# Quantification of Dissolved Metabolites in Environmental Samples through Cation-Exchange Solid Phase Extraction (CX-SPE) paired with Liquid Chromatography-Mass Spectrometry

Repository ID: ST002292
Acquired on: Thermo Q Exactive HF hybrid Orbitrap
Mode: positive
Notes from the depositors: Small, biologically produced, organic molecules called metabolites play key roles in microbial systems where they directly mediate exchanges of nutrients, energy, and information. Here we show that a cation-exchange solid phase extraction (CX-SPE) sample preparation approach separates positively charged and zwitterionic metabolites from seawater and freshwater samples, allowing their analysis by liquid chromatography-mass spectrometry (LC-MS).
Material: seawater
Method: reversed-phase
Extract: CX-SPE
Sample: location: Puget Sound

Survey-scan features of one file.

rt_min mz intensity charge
0.67 400.828 8.0e5 -
0.67 344.866 7.8e5 -
0.67 232.897 7.4e5 -
0.67 402.825 6.9e5 -
0.67 412.853 5.0e5 -
0.68 226.952 8.6e6 1
0.68 158.964 2.8e6 -
0.68 133.983 2.1e6 -
0.68 144.063 1.0e6 -
0.68 137.038 1.0e6 -
0.68 445.134 9.5e5 -
0.68 185.042 9.5e5 -
0.68 294.939 8.6e5 -
0.68 179.056 8.3e5 -
0.68 223.884 7.9e5 -
0.68 242.926 6.6e5 -
0.68 201.038 6.4e5 -
0.68 225.881 5.8e5 -
0.68 430.914 5.0e5 -
0.68 243.942 5.5e6 -
0.68 175.954 1.5e6 -
0.68 233.913 1.4e6 -
0.68 165.926 1.2e6 -
0.68 393.840 1.1e6 -
0.68 311.929 1.1e6 -
0.69 335.881 3.4e6 -
0.69 420.858 2.9e6 -
0.69 250.903 2.6e6 -
0.69 505.837 2.1e6 -
0.69 260.932 2.0e6 -
0.69 231.116 1.6e6 1
0.69 123.941 1.5e6 -
0.69 590.814 1.5e6 -
0.69 345.910 1.2e6 -
0.69 337.878 9.9e5 -
0.69 252.900 8.4e5 -
0.69 268.943 5.3e5 -
0.69 107.967 1.7e7 -
0.69 277.922 1.1e7 -
0.69 362.900 8.5e6 -
